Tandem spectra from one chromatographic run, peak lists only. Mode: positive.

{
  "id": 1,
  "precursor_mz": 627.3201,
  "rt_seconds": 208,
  "Mz": [84.083, 86.098, 110.073, 129.103, 175.117, 187.110, 201.124, 215.141, 216.142, 217.136, 263.102, 327.121, 424.265, 479.995, 542.015, 569.312, 570.317, 578.278, 624.030, 625.039, 627.319],
  "rel": [19, 24, 19, 24, 14, 23, 18, 13, 14, 19, 13, 13, 13, 20, 23, 80, 25, 13, 231, 45, 1000]
}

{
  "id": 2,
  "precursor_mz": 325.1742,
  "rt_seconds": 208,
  "Mz": [126.092, 136.077, 137.079, 164.071, 165.076, 182.081],
  "rel": [72, 449, 51, 1000, 111, 120]
}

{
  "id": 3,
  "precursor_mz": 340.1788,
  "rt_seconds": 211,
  "Mz": [84.083, 129.107, 224.180],
  "rel": [720, 860, 1000]
}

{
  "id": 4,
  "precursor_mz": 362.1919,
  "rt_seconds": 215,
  "Mz": [89.061, 120.083, 133.087, 142.064, 170.060, 185.072, 259.121, 347.163, 359.684, 362.189],
  "rel": [134, 137, 176, 89, 219, 110, 84, 83, 106, 1000]
}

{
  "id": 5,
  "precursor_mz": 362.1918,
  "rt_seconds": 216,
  "Mz": [89.059, 120.081, 136.076, 285.077, 327.089, 345.096, 362.194],
  "rel": [552, 339, 405, 327, 1000, 467, 560]
}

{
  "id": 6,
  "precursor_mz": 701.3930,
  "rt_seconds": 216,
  "Mz": [72.082, 84.082, 86.099, 120.084, 129.104, 136.074, 157.138, 169.134, 202.084, 227.102, 258.141, 644.020, 680.324, 701.393],
  "rel": [24, 26, 26, 40, 40, 30, 20, 23, 25, 22, 20, 47, 20, 1000]
}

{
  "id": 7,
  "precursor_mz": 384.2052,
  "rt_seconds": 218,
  "Mz": [89.061, 129.101, 133.088, 144.077, 151.041, 177.116, 180.100, 251.081, 347.160, 367.078, 381.697, 384.203],
  "rel": [157, 55, 143, 62, 45, 101, 100, 46, 44, 44, 62, 1000]
}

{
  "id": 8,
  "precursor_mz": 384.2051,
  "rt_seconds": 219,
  "Mz": [89.062, 133.086, 134.090, 144.076, 177.113, 180.108, 381.704, 384.203],
  "rel": [103, 200, 40, 44, 119, 49, 48, 1000]
}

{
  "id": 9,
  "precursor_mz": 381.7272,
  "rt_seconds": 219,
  "Mz": [84.081, 89.062, 129.104, 133.086, 177.111, 233.068, 277.093],
  "rel": [407, 1000, 360, 945, 508, 438, 473]
}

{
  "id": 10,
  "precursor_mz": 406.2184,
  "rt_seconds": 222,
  "Mz": [89.061, 133.086, 136.076, 144.078, 145.016, 161.069, 166.090, 177.113, 178.117, 189.047, 199.093, 221.142, 233.072, 243.119, 251.080, 261.129, 321.119, 403.215, 403.708, 404.213, 406.218],
  "rel": [170, 125, 30, 56, 19, 27, 22, 74, 22, 24, 22, 16, 29, 19, 17, 22, 18, 27, 27, 26, 1000]
}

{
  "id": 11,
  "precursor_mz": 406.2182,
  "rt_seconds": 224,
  "Mz": [86.098, 89.061, 120.079, 129.105, 136.077, 166.115, 177.116, 221.140, 406.218],
  "rel": [93, 195, 96, 140, 80, 78, 131, 102, 1000]
}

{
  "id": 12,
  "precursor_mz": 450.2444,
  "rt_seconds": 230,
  "Mz": [84.081, 89.061, 103.036, 120.081, 129.103, 133.087, 177.110, 195.039, 215.138, 253.177, 262.123, 425.730, 447.236, 447.730, 450.243],
  "rel": [38, 89, 57, 38, 64, 115, 42, 34, 34, 47, 38, 37, 58, 38, 1000]
}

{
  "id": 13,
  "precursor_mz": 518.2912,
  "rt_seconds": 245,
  "Mz": [398.343, 399.346, 518.289],
  "rel": [1000, 324, 541]
}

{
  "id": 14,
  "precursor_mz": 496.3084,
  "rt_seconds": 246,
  "Mz": [184.074, 398.343, 399.346, 400.347],
  "rel": [415, 1000, 337, 43]
}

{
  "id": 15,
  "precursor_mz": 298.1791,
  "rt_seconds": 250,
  "Mz": [83.087, 109.013, 126.094, 152.073, 166.087, 178.088, 180.012, 180.102, 181.015, 192.010, 194.031, 212.131, 213.139, 225.141, 271.147, 285.162, 286.168],
  "rel": [81, 41, 96, 55, 144, 83, 1000, 66, 68, 47, 50, 53, 60, 42, 48, 116, 42]
}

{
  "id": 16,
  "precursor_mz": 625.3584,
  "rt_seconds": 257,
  "Mz": [477.990, 540.006, 558.018, 622.029, 623.032],
  "rel": [53, 111, 45, 1000, 274]
}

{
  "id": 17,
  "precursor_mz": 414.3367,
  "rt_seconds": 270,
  "Mz": [398.340, 414.337],
  "rel": [67, 1000]
}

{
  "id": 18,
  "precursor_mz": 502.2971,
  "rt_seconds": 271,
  "Mz": [382.347, 383.352, 502.296],
  "rel": [1000, 332, 536]
}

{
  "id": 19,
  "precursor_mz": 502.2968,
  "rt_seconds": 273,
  "Mz": [382.348, 383.352, 502.296],
  "rel": [1000, 259, 564]
}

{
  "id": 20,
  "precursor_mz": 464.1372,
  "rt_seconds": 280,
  "Mz": [109.046, 190.059, 230.055, 258.049, 259.053, 273.060, 301.055, 342.081, 356.072, 383.113, 384.116, 392.094, 410.104],
  "rel": [161, 118, 166, 1000, 84, 215, 138, 193, 49, 472, 67, 47, 65]
}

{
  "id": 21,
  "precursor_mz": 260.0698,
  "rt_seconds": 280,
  "Mz": [83.030, 109.046, 110.049, 205.029, 208.005, 223.039, 226.015, 230.024, 241.051, 244.025, 248.036],
  "rel": [47, 1000, 116, 94, 55, 97, 82, 109, 70, 87, 328]
}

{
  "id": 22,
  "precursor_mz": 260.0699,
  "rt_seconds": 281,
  "Mz": [109.046, 110.050, 205.031, 223.039, 230.026, 241.047, 244.027, 248.034],
  "rel": [1000, 91, 86, 144, 90, 107, 48, 198]
}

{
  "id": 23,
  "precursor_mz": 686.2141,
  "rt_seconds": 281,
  "Mz": [109.046, 110.048, 193.076, 236.070, 253.091, 278.096, 338.086, 356.073, 361.131, 362.131, 368.107, 369.093, 374.085, 375.088, 380.099, 381.109, 383.118, 389.107, 392.095, 393.097, 401.117, 410.106, 411.103, 422.121, 423.126, 445.164, 446.165, 464.138, 465.137, 467.150, 468.151, 483.111, 484.111, 489.128, 501.119, 502.124],
  "rel": [1000, 85, 65, 180, 61, 99, 70, 321, 792, 187, 64, 90, 311, 90, 57, 75, 97, 73, 359, 81, 70, 642, 112, 597, 93, 561, 99, 683, 62, 139, 55, 233, 65, 80, 476, 135]
}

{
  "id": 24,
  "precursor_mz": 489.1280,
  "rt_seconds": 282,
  "Mz": [79.056, 87.979, 109.047, 129.004, 171.016, 172.010, 173.012, 215.042, 322.057, 323.065, 340.108, 341.114, 361.177, 362.091, 363.095, 380.095, 405.094, 406.081, 487.264, 489.128],
  "rel": [41, 194, 58, 73, 149, 1000, 53, 283, 407, 83, 309, 48, 67, 504, 48, 40, 87, 59, 49, 216]
}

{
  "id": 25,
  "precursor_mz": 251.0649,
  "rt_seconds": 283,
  "Mz": [109.047, 205.028, 223.039, 230.022, 241.052, 248.035],
  "rel": [1000, 72, 100, 146, 75, 277]
}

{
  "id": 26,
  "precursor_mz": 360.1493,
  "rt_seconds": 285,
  "Mz": [109.047, 110.048, 164.012, 216.081, 243.090, 244.098, 343.120, 344.136, 358.133, 360.150],
  "rel": [54, 27, 30, 54, 119, 41, 69, 48, 51, 1000]
}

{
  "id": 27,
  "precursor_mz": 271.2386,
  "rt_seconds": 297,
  "Mz": [67.055, 79.058, 83.089, 90.056, 95.088, 109.104, 110.098, 182.190, 200.202, 253.229, 271.238],
  "rel": [23, 18, 26, 104, 44, 18, 21, 88, 21, 54, 1000]
}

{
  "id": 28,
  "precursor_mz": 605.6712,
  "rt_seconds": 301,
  "Mz": [80.056, 87.046, 89.061, 102.068, 124.081, 131.070, 133.087, 144.078, 146.095, 166.090, 168.108, 175.098, 177.113, 178.117, 188.106, 190.121, 210.115, 221.141, 232.130, 287.147, 289.159, 375.197, 391.198, 393.222, 481.266, 525.289, 551.299, 569.309, 605.667],
  "rel": [117, 196, 690, 336, 306, 99, 1000, 621, 274, 477, 156, 117, 762, 97, 583, 117, 470, 215, 212, 104, 102, 142, 109, 109, 175, 128, 107, 136, 109]
}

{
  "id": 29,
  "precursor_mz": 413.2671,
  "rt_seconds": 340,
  "Mz": [411.251, 413.267],
  "rel": [157, 1000]
}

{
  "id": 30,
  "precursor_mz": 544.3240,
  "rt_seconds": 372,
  "Mz": [87.046, 89.061, 124.082, 133.087, 134.091, 144.078, 147.082, 166.091, 177.113, 191.107, 199.097, 221.138, 259.205, 305.161, 349.183, 393.211, 437.237, 438.239, 451.231, 481.263, 482.268, 495.256, 525.290, 526.289, 539.285, 540.290, 541.312, 541.816, 542.312, 544.322],
  "rel": [10, 44, 8, 78, 9, 19, 13, 18, 40, 8, 9, 14, 12, 13, 18, 30, 30, 6, 13, 37, 13, 18, 43, 11, 25, 10, 21, 18, 7, 1000]
}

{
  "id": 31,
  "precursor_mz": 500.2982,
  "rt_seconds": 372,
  "Mz": [89.061, 119.085, 131.074, 133.087, 144.078, 147.081, 155.069, 177.115, 188.103, 191.109, 243.122, 261.131, 277.099, 305.159, 313.274, 337.272, 349.185, 375.201, 377.193, 393.209, 421.222, 437.236, 451.227, 457.232, 465.243, 481.262, 482.265, 495.258, 496.263, 497.287, 497.781, 498.293, 500.296],
  "rel": [77, 14, 16, 75, 36, 68, 14, 54, 17, 19, 13, 21, 12, 27, 15, 14, 33, 21, 18, 31, 17, 73, 33, 25, 24, 58, 22, 42, 15, 32, 17, 17, 1000]
}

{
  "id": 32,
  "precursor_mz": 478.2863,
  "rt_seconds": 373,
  "Mz": [89.060, 98.986, 127.036, 133.088, 147.082, 155.011, 155.068, 177.115, 188.103, 233.072, 243.122, 261.136, 305.159, 337.275, 338.278, 349.183, 393.209, 437.237, 451.233, 475.270, 475.774, 478.282],
  "rel": [88, 25, 37, 81, 40, 22, 22, 24, 24, 24, 30, 22, 26, 212, 69, 58, 42, 66, 26, 45, 33, 1000]
}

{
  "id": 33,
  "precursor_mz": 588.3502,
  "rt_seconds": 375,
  "Mz": [316.187, 317.190, 588.348],
  "rel": [1000, 178, 383]
}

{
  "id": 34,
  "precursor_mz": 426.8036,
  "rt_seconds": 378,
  "Mz": [90.057, 183.175, 221.123, 223.138, 225.152, 241.148, 243.162, 254.214, 259.160, 260.161, 261.177, 266.181, 272.223, 282.181, 284.190, 285.194, 302.201, 303.203, 310.171, 311.172, 320.213, 328.181, 329.184, 346.192, 347.194, 355.231, 399.217],
  "rel": [549, 52, 53, 119, 47, 144, 83, 54, 171, 40, 51, 594, 115, 44, 1000, 117, 740, 106, 709, 169, 139, 910, 203, 194, 48, 48, 115]
}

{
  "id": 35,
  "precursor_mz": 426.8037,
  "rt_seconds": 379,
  "Mz": [90.056, 95.088, 109.105, 142.991, 183.177, 223.137, 241.148, 243.164, 252.271, 254.216, 257.142, 259.155, 260.165, 261.173, 264.164, 266.181, 267.181, 272.222, 277.166, 282.179, 284.190, 285.192, 286.201, 302.163, 302.201, 303.207, 306.198, 310.171, 311.171, 312.170, 320.210, 328.181, 329.186, 346.190, 370.218, 399.219],
  "rel": [561, 61, 51, 47, 67, 221, 192, 76, 124, 86, 48, 193, 43, 79, 51, 722, 104, 175, 58, 53, 900, 284, 53, 45, 887, 147, 60, 772, 146, 45, 159, 1000, 114, 234, 42, 114]
}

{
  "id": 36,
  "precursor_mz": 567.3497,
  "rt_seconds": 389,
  "Mz": [89.062, 258.918, 525.354, 565.355, 567.349],
  "rel": [51, 56, 214, 70, 1000]
}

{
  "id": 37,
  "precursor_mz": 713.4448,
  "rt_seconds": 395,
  "Mz": [713.445],
  "rel": [1000]
}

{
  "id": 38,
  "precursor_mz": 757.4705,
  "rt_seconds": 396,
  "Mz": [754.521, 757.471],
  "rel": [5, 1000]
}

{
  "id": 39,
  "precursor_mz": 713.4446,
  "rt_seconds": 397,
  "Mz": [713.445],
  "rel": [1000]
}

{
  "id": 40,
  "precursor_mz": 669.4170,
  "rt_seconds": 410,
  "Mz": [87.046, 89.061, 117.094, 124.082, 133.086, 134.088, 155.101, 175.130, 177.114, 233.174, 549.184, 639.374, 669.417],
  "rel": [34, 78, 65, 43, 38, 50, 36, 30, 72, 56, 29, 29, 1000]
}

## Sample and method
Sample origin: Homo sapiens
Instrument: maXis
Preparation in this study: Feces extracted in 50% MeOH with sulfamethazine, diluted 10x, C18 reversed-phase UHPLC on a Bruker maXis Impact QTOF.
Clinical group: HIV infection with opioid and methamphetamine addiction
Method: C18 RP-UHPLC, Bruker maXis Impact
Extract: 50% methanol
Treatment: with buffer
Material: feces
Dataset: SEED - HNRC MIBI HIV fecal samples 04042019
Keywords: CMI, SEED, HIV, fecal, Human
